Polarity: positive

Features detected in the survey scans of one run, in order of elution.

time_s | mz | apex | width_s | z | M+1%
4 | 241.895 | 9.1e0 | 3 | - | -
5 | 186.964 | 1.5e1 | 12 | - | -
5 | 110.021 | 5.1e0 | 3 | - | -
6 | 102.097 | 1.5e1 | 4 | - | -
6 | 135.952 | 1.0e1 | 8 | - | -
6 | 140.965 | 5.2e0 | 4 | - | -
8 | 185.985 | 1.7e1 | 4 | - | -
8 | 158.009 | 8.1e0 | 3 | - | -
12 | 128.959 | 2.4e1 | 8 | - | -
12 | 143.963 | 2.3e1 | 16 | - | -
12 | 201.022 | 1.3e1 | 6 | - | -
12 | 130.969 | 1.8e1 | 4 | - | -
12 | 117.938 | 1.3e1 | 6 | - | -
14 | 258.891 | 9.1e0 | 4 | - | -
14 | 160.993 | 7.1e0 | 6 | - | -
15 | 112.965 | 7.1e0 | 7 | - | -
16 | 182.982 | 1.3e1 | 5 | - | -
17 | 117.942 | 1.3e1 | 3 | - | -
17 | 156.009 | 7.1e0 | 4 | - | -
18 | 102.094 | 1.9e1 | 11 | - | -
18 | 145.972 | 9.6e0 | 4 | - | -
19 | 118.951 | 1.1e1 | 4 | - | -
21 | 135.956 | 1.2e1 | 4 | - | -
21 | 128.040 | 6.1e0 | 2 | - | -
22 | 201.016 | 1.0e1 | 8 | - | -
23 | 155.011 | 2.8e1 | 7 | - | -
23 | 186.959 | 1.6e1 | 4 | - | -
23 | 158.009 | 9.1e0 | 6 | - | -
23 | 185.000 | 6.1e0 | 4 | - | -
23 | 139.968 | 1.7e1 | 5 | - | -
23 | 112.964 | 1.0e1 | 2 | - | -
24 | 130.971 | 2.7e1 | 10 | - | -
25 | 118.946 | 8.1e0 | 6 | - | -
25 | 159.976 | 6.1e0 | 3 | - | -
27 | 297.103 | 6.1e0 | 4 | - | -
27 | 102.095 | 2.2e1 | 14 | - | -
28 | 155.008 | 2.5e1 | 4 | - | -
29 | 135.950 | 2.0e1 | 6 | - | -
30 | 145.932 | 1.3e1 | 4 | - | -
31 | 184.988 | 7.1e0 | 2 | - | -
32 | 185.990 | 1.5e1 | 4 | - | -
32 | 163.946 | 6.1e0 | 8 | - | -
33 | 201.007 | 8.6e0 | 3 | - | -
34 | 130.975 | 2.1e1 | 10 | - | -
35 | 128.959 | 2.0e1 | 4 | - | -
35 | 156.016 | 5.2e0 | 3 | - | -
35 | 101.973 | 8.1e0 | 4 | - | -
36 | 143.962 | 2.4e1 | 8 | - | -
37 | 139.973 | 1.4e1 | 6 | - | -
37 | 107.073 | 7.1e0 | 6 | - | -
37 | 113.969 | 4.2e1 | 9 | 1 | 15
37 | 139.967 | 1.2e1 | 6 | - | -
37 | 149.956 | 9.1e0 | 3 | - | -
38 | 156.977 | 6.1e0 | 9 | - | -
38 | 155.006 | 2.2e1 | 4 | - | -
38 | 118.944 | 8.1e0 | 6 | - | -
39 | 117.941 | 2.3e1 | 4 | - | -
39 | 107.959 | 8.1e0 | 3 | - | -
40 | 102.097 | 2.3e1 | 7 | - | -
41 | 146.171 | 4.6e1 | 5 | - | -
42 | 244.875 | 4.2e1 | 4 | - | -
42 | 701.800 | 3.5e1 | 4 | - | -
42 | 125.043 | 1.3e1 | 3 | - | -
42 | 241.022 | 8.1e0 | 3 | - | -
43 | 702.799 | 4.8e1 | 3 | - | -
43 | 555.868 | 4.6e1 | 4 | - | -
43 | 189.105 | 4.6e1 | 4 | - | -
43 | 110.271 | 2.3e1 | 3 | - | -
43 | 172.073 | 2.3e1 | 4 | - | -
43 | 754.874 | 2.1e1 | 3 | - | -
43 | 116.993 | 2.0e1 | 3 | - | -
43 | 133.008 | 1.8e1 | 3 | - | -
43 | 714.808 | 1.3e1 | 4 | - | -
43 | 617.853 | 1.1e1 | 4 | - | -
43 | 411.937 | 4.1e1 | 3 | - | -
43 | 525.916 | 3.8e1 | 3 | - | -
43 | 215.922 | 3.7e1 | 3 | - | -
43 | 100.030 | 3.7e1 | 4 | - | -
43 | 149.959 | 3.1e1 | 4 | - | -
43 | 105.008 | 2.3e1 | 4 | - | -
43 | 272.952 | 2.3e1 | 3 | - | -
43 | 149.054 | 1.3e1 | 4 | - | -
44 | 256.947 | 4.4e1 | 4 | - | -
44 | 700.797 | 4.3e1 | 4 | - | -
44 | 263.941 | 3.4e1 | 3 | - | -
44 | 130.021 | 2.6e1 | 4 | - | -
44 | 151.957 | 1.8e1 | 3 | - | -
47 | 923.536 | 3.9e1 | 3 | - | -
51 | 299.002 | 4.5e1 | 4 | - | -
51 | 472.877 | 3.8e1 | 3 | - | -
51 | 187.034 | 3.0e1 | 2 | - | -
52 | 118.090 | 4.3e1 | 2 | - | -
52 | 159.078 | 4.1e1 | 4 | - | -
56 | 259.090 | 4.7e1 | 3 | - | -
56 | 852.249 | 4.2e1 | 2 | - | -
56 | 561.229 | 3.4e1 | 2 | - | -
56 | 1049.320 | 3.3e1 | 3 | - | -
56 | 115.042 | 2.8e1 | 3 | - | -
57 | 696.228 | 4.7e1 | 3 | - | -
57 | 1054.828 | 2.6e1 | 3 | - | -
57 | 106.053 | 2.5e1 | 6 | - | -
57 | 381.560 | 4.4e1 | 4 | - | -
57 | 558.101 | 3.7e1 | 7 | - | -
57 | 713.203 | 3.1e1 | 3 | - | -
57 | 322.094 | 2.9e1 | 3 | - | -
58 | 366.123 | 4.5e1 | 6 | - | -
58 | 643.183 | 4.4e1 | 3 | - | -
58 | 332.140 | 4.2e1 | 3 | - | -
58 | 777.145 | 3.3e1 | 7 | - | -
58 | 133.064 | 3.0e1 | 7 | - | -
58 | 525.666 | 2.5e1 | 4 | - | -
58 | 1141.257 | 4.1e1 | 3 | - | -
58 | 264.029 | 3.7e1 | 6 | - | -
58 | 836.142 | 3.6e1 | 3 | - | -
58 | 354.120 | 2.5e1 | 3 | - | -
58 | 1559.334 | 2.3e1 | 3 | - | -
58 | 1246.200 | 1.5e1 | 3 | - | -
58 | 427.097 | 1.1e1 | 4 | - | -
59 | 837.147 | 4.6e1 | 6 | - | -
59 | 229.164 | 3.8e1 | 3 | - | -
59 | 553.077 | 2.9e1 | 4 | - | -
59 | 1203.271 | 2.6e1 | 2 | - | -
59 | 1142.233 | 1.8e1 | 3 | - | -
59 | 805.192 | 3.3e1 | 6 | - | -
59 | 247.057 | 3.2e1 | 5 | - | -
60 | 897.106 | 2.3e1 | 5 | - | -
60 | 519.014 | 1.8e1 | 6 | - | -
60 | 462.198 | 3.5e1 | 5 | - | -
61 | 860.139 | 3.0e1 | 5 | - | -
61 | 544.124 | 1.8e1 | 4 | - | -
61 | 115.039 | 1.2e1 | 5 | - | -
61 | 484.133 | 9.5e0 | 3 | - | -
62 | 652.964 | 8.7e0 | 4 | - | -
62 | 397.059 | 2.5e1 | 6 | - | -
62 | 307.088 | 2.1e1 | 7 | - | -
62 | 531.059 | 2.0e1 | 4 | - | -
62 | 497.018 | 7.1e0 | 4 | - | -
63 | 613.162 | 2.4e1 | 3 | - | -
63 | 305.135 | 1.1e1 | 6 | - | -
63 | 136.068 | 6.1e0 | 4 | - | -
65 | 210.948 | 1.4e1 | 5 | - | -
65 | 440.040 | 8.8e0 | 4 | - | -
65 | 101.024 | 8.1e0 | 4 | - | -
65 | 439.028 | 7.1e0 | 4 | - | -
66 | 348.082 | 3.4e1 | 5 | - | -
66 | 102.060 | 1.9e1 | 7 | - | -
66 | 115.043 | 1.3e1 | 4 | - | -
66 | 306.010 | 2.2e1 | 6 | - | -
66 | 116.039 | 1.1e1 | 3 | - | -
67 | 169.019 | 3.7e1 | 8 | - | -
67 | 139.045 | 2.3e1 | 5 | - | -
67 | 157.019 | 2.0e1 | 7 | - | -
68 | 738.181 | 2.1e1 | 4 | - | -
68 | 601.062 | 1.8e1 | 4 | - | -
68 | 334.983 | 9.1e0 | 4 | - | -
68 | 159.953 | 8.1e0 | 4 | - | -
69 | 113.028 | 1.5e1 | 7 | - | -
69 | 349.987 | 8.1e0 | 4 | - | -
69 | 265.024 | 1.5e1 | 4 | - | -
69 | 177.960 | 9.1e0 | 5 | - | -
69 | 171.030 | 8.1e0 | 5 | - | -
70 | 363.008 | 4.2e1 | 3 | - | -
70 | 102.097 | 1.1e1 | 5 | - | -
71 | 141.965 | 2.7e1 | 4 | - | -
71 | 106.053 | 9.1e0 | 6 | - | -
71 | 360.160 | 5.8e0 | 5 | - | -
72 | 325.047 | 3.3e1 | 5 | - | -
72 | 276.004 | 3.2e1 | 5 | - | -
73 | 147.081 | 3.7e1 | 7 | - | -
74 | 189.044 | 2.8e1 | 3 | - | -
74 | 120.079 | 7.3e0 | 5 | - | -
74 | 306.015 | 1.7e1 | 5 | - | -
74 | 490.183 | 1.5e1 | 7 | - | -
75 | 307.094 | 1.1e1 | 7 | - | -
75 | 113.970 | 2.6e1 | 5 | - | -
75 | 476.175 | 1.6e1 | 6 | - | -
75 | 102.094 | 1.3e1 | 3 | - | -
75 | 489.206 | 1.3e1 | 5 | - | -
75 | 739.174 | 1.1e1 | 4 | - | -
76 | 174.083 | 3.0e1 | 4 | - | -
76 | 127.042 | 3.0e1 | 6 | - | -
76 | 576.104 | 9.1e0 | 4 | - | -
77 | 152.062 | 3.5e1 | 6 | - | -
78 | 158.969 | 1.4e1 | 5 | - | -
79 | 112.056 | 1.5e1 | 3 | - | -
79 | 101.026 | 1.2e1 | 4 | - | -
79 | 175.031 | 1.1e1 | 4 | - | -
79 | 105.111 | 6.1e0 | 4 | - | -
80 | 308.101 | 3.1e1 | 4 | - | -
80 | 145.977 | 1.0e1 | 2 | - | -
81 | 109.031 | 6.1e0 | 2 | - | -
81 | 130.053 | 4.0e1 | 8 | - | -
81 | 602.074 | 5.2e0 | 5 | - | -
82 | 128.961 | 1.1e1 | 3 | - | -
82 | 157.020 | 3.0e1 | 14 | - | -
82 | 360.171 | 6.1e0 | 5 | - | -
83 | 191.023 | 1.4e1 | 3 | - | -
83 | 107.073 | 8.1e0 | 4 | - | -
83 | 453.992 | 2.1e1 | 3 | - | -
83 | 492.181 | 1.9e1 | 3 | - | -
83 | 268.963 | 1.1e1 | 5 | - | -
84 | 382.095 | 2.9e1 | 3 | - | -
84 | 427.019 | 1.1e1 | 3 | - | -
84 | 304.973 | 5.9e0 | 3 | - | -
85 | 141.968 | 4.7e1 | 4 | - | -
85 | 113.969 | 2.1e1 | 14 | - | -
85 | 102.095 | 2.1e1 | 9 | - | -
85 | 138.059 | 7.1e0 | 4 | - | -
85 | 589.078 | 2.4e1 | 6 | - | -
85 | 158.966 | 1.7e1 | 10 | - | -
85 | 397.045 | 1.1e1 | 6 | - | -
86 | 104.058 | 4.1e1 | 6 | - | -
86 | 123.061 | 1.0e1 | 7 | - | -
86 | 106.054 | 6.1e0 | 8 | - | -
86 | 134.045 | 1.6e1 | 3 | - | -
86 | 263.965 | 1.1e1 | 5 | - | -
86 | 128.951 | 9.3e0 | 5 | - | -
86 | 286.982 | 8.1e0 | 4 | - | -
87 | 408.009 | 2.7e1 | 6 | - | -
87 | 147.081 | 1.4e1 | 5 | - | -
87 | 588.071 | 1.3e1 | 4 | - | -
87 | 115.041 | 1.2e1 | 6 | - | -
87 | 116.037 | 6.1e0 | 5 | - | -
88 | 301.996 | 6.1e0 | 3 | - | -
89 | 125.027 | 3.9e1 | 8 | - | -
89 | 383.091 | 2.2e1 | 3 | - | -
89 | 392.997 | 8.1e0 | 5 | - | -
89 | 348.084 | 3.6e1 | 4 | - | -
90 | 440.987 | 1.8e1 | 4 | - | -
90 | 449.990 | 4.6e1 | 8 | - | -
90 | 113.029 | 3.9e1 | 6 | - | -
90 | 405.997 | 2.9e1 | 6 | - | -
90 | 170.018 | 1.4e1 | 4 | - | -
90 | 360.170 | 9.1e0 | 4 | - | -
91 | 189.040 | 1.5e1 | 3 | - | -
91 | 601.085 | 9.1e0 | 8 | - | -
91 | 134.045 | 8.0e0 | 5 | - | -
91 | 143.039 | 4.3e1 | 8 | - | -
91 | 348.076 | 2.6e1 | 5 | - | -
91 | 452.996 | 1.5e1 | 5 | - | -
91 | 134.052 | 1.5e1 | 3 | - | -
91 | 247.133 | 1.4e1 | 4 | - | -
92 | 157.017 | 4.4e1 | 7 | - | -
92 | 281.052 | 6.1e0 | 5 | - | -
92 | 440.994 | 3.1e1 | 5 | - | -
92 | 175.033 | 2.4e1 | 6 | - | -
92 | 366.999 | 1.3e1 | 4 | - | -
92 | 130.022 | 9.3e0 | 3 | - | -
93 | 111.011 | 4.5e1 | 2 | - | -
93 | 589.079 | 3.9e1 | 3 | - | -
93 | 588.074 | 2.3e1 | 5 | - | -
93 | 223.079 | 8.6e0 | 4 | - | -
93 | 187.117 | 8.1e0 | 3 | - | -
93 | 335.964 | 2.6e1 | 10 | - | -
93 | 263.968 | 2.2e1 | 4 | - | -
93 | 544.081 | 2.1e1 | 7 | - | -
94 | 215.023 | 2.2e1 | 4 | - | -
95 | 114.983 | 7.1e0 | 5 | - | -
96 | 383.086 | 1.1e1 | 4 | - | -
96 | 396.049 | 1.1e1 | 4 | - | -
96 | 322.090 | 6.1e0 | 4 | - | -
96 | 116.083 | 5.4e0 | 4 | - | -
97 | 113.972 | 1.7e1 | 4 | - | -
97 | 396.041 | 1.2e1 | 4 | - | -
97 | 148.068 | 2.0e1 | 6 | - | -
97 | 147.043 | 7.5e0 | 5 | - | -
98 | 277.028 | 2.1e1 | 4 | - | -
98 | 307.081 | 1.9e1 | 5 | - | -
98 | 187.112 | 1.0e1 | 5 | - | -
98 | 155.004 | 1.9e1 | 7 | - | -
99 | 348.090 | 2.3e1 | 7 | - | -
99 | 117.946 | 8.1e0 | 5 | - | -
99 | 113.967 | 2.5e1 | 7 | - | -
100 | 104.108 | 1.0e1 | 5 | - | -
101 | 337.604 | 2.7e1 | 8 | 2 | 67
101 | 673.192 | 1.8e1 | 7 | - | -
101 | 116.076 | 6.1e0 | 8 | - | -
102 | 211.968 | 1.8e1 | 4 | - | -
102 | 147.084 | 1.0e1 | 7 | - | -
102 | 348.082 | 3.9e1 | 10 | - | -
102 | 115.047 | 1.0e1 | 9 | - | -
103 | 102.096 | 1.7e1 | 10 | - | -
104 | 127.044 | 2.1e1 | 8 | - | -
104 | 396.030 | 1.3e1 | 4 | - | -
104 | 102.059 | 6.1e0 | 6 | - | -
105 | 170.089 | 1.1e1 | 5 | - | -
105 | 104.114 | 1.2e1 | 4 | - | -
105 | 139.971 | 8.1e0 | 10 | - | -
105 | 160.116 | 8.1e0 | 7 | - | -
106 | 143.035 | 1.7e1 | 6 | - | -
107 | 124.054 | 3.0e1 | 4 | - | -
107 | 121.068 | 2.9e1 | 5 | - | -
107 | 131.058 | 1.1e1 | 4 | - | -
107 | 568.144 | 1.0e1 | 4 | - | -
107 | 152.069 | 9.8e0 | 4 | - | -
107 | 242.997 | 6.0e0 | 4 | - | -
108 | 516.127 | 1.4e1 | 4 | - | -
108 | 187.108 | 1.0e1 | 4 | - | -
108 | 696.097 | 4.2e1 | 3 | - | -
108 | 113.968 | 3.2e1 | 6 | - | -
109 | 190.077 | 3.8e1 | 4 | - | -
109 | 148.063 | 2.0e1 | 5 | - | -
109 | 349.069 | 1.5e1 | 5 | - | -
109 | 348.068 | 1.3e1 | 3 | - | -
109 | 114.977 | 7.0e0 | 3 | - | -
110 | 205.040 | 3.9e1 | 7 | - | -
110 | 128.956 | 2.4e1 | 8 | - | -
111 | 124.048 | 7.1e0 | 4 | - | -
111 | 130.973 | 1.7e1 | 8 | - | -
111 | 145.967 | 1.3e1 | 3 | - | -
112 | 318.004 | 5.2e0 | 4 | - | -
112 | 213.124 | 1.1e1 | 3 | - | -
113 | 538.140 | 4.8e1 | 3 | - | -
113 | 666.088 | 4.5e1 | 4 | - | -
113 | 241.161 | 3.5e1 | 11 | - | -
113 | 213.992 | 3.3e1 | 4 | - | -
113 | 290.990 | 4.8e1 | 4 | - | -
113 | 269.171 | 4.7e1 | 3 | - | -
113 | 152.063 | 3.6e1 | 3 | - | -
113 | 189.961 | 3.0e1 | 5 | - | -
113 | 308.591 | 2.3e1 | 3 | - | -
113 | 350.041 | 1.8e1 | 3 | - | -
114 | 219.144 | 3.0e1 | 2 | - | -
114 | 172.003 | 8.1e0 | 4 | - | -
114 | 107.072 | 8.7e0 | 5 | - | -
115 | 103.047 | 7.1e0 | 4 | - | -
116 | 169.019 | 3.9e1 | 3 | - | -
116 | 142.057 | 3.2e1 | 4 | - | -
116 | 205.043 | 4.4e1 | 6 | - | -
117 | 245.006 | 8.4e0 | 4 | - | -
118 | 102.093 | 1.8e1 | 5 | - | -
119 | 643.180 | 1.1e1 | 4 | - | -
119 | 128.960 | 1.9e1 | 12 | - | -
119 | 237.097 | 1.5e1 | 4 | - | -
119 | 147.081 | 7.1e0 | 4 | - | -
120 | 185.993 | 9.0e0 | 5 | - | -
120 | 229.161 | 4.0e1 | 5 | - | -
120 | 702.144 | 1.6e1 | 3 | - | -
121 | 148.061 | 1.2e1 | 5 | - | -
121 | 175.117 | 7.1e0 | 4 | - | -
121 | 649.230 | 1.2e1 | 4 | - | -
122 | 116.074 | 2.2e1 | 6 | - | -
122 | 102.098 | 1.9e1 | 8 | - | -
122 | 116.079 | 2.5e1 | 4 | - | -
123 | 134.114 | 8.1e0 | 3 | - | -
124 | 193.136 | 8.6e0 | 4 | - | -
124 | 131.992 | 7.1e0 | 4 | - | -
124 | 115.970 | 7.1e0 | 4 | - | -
125 | 130.972 | 2.3e1 | 14 | - | -
125 | 130.051 | 1.1e1 | 4 | - | -
125 | 171.998 | 6.3e0 | 3 | - | -
125 | 322.091 | 1.2e1 | 4 | - | -
126 | 155.008 | 2.2e1 | 12 | - | -
127 | 171.032 | 1.3e1 | 3 | - | -
127 | 158.010 | 1.0e1 | 4 | - | -
127 | 334.173 | 4.8e1 | 3 | - | -
128 | 143.960 | 6.1e0 | 5 | - | -
129 | 155.005 | 2.4e1 | 4 | - | -
129 | 132.111 | 2.1e1 | 3 | - | -
129 | 158.001 | 5.5e0 | 4 | - | -
130 | 166.097 | 9.1e0 | 3 | - | -
130 | 147.048 | 6.1e0 | 2 | - | -
130 | 111.026 | 1.3e1 | 9 | - | -
130 | 110.018 | 5.1e0 | 6 | - | -
132 | 201.011 | 7.1e0 | 4 | - | -
134 | 269.129 | 1.7e1 | 3 | - | -
134 | 185.999 | 9.1e0 | 4 | - | -
135 | 186.964 | 1.5e1 | 4 | - | -
135 | 139.967 | 8.1e0 | 6 | - | -
136 | 203.142 | 4.3e1 | 3 | - | -
136 | 151.100 | 1.4e1 | 3 | - | -
137 | 158.005 | 8.1e0 | 4 | - | -
138 | 158.968 | 3.5e1 | 5 | - | -
138 | 102.098 | 2.8e1 | 14 | - | -
138 | 245.007 | 5.6e0 | 4 | - | -
138 | 330.174 | 5.6e0 | 3 | - | -
139 | 109.033 | 1.1e1 | 3 | - | -
139 | 100.512 | 6.1e0 | 8 | - | -
140 | 155.007 | 2.8e1 | 21 | - | -
141 | 286.152 | 1.4e1 | 3 | - | -
141 | 111.023 | 1.5e1 | 11 | - | -
141 | 203.056 | 1.1e1 | 4 | - | -
141 | 139.970 | 7.5e0 | 5 | - | -
142 | 158.970 | 4.4e1 | 8 | - | -
142 | 179.058 | 2.5e1 | 8 | - | -
142 | 112.968 | 1.1e1 | 4 | - | -
142 | 147.089 | 6.1e0 | 4 | - | -
142 | 130.973 | 2.5e1 | 9 | - | -
143 | 186.970 | 1.6e1 | 4 | - | -
143 | 139.036 | 7.1e0 | 6 | - | -
143 | 217.161 | 4.3e1 | 4 | - | -
143 | 185.992 | 1.5e1 | 5 | - | -
143 | 115.972 | 7.1e0 | 4 | - | -
144 | 139.967 | 7.1e0 | 3 | - | -
145 | 215.148 | 1.6e1 | 8 | - | -
145 | 127.047 | 6.1e0 | 5 | - | -
148 | 115.965 | 6.1e0 | 3 | - | -
149 | 215.142 | 1.2e1 | 4 | - | -
149 | 100.508 | 7.1e0 | 4 | - | -
150 | 128.962 | 2.6e1 | 4 | - | -
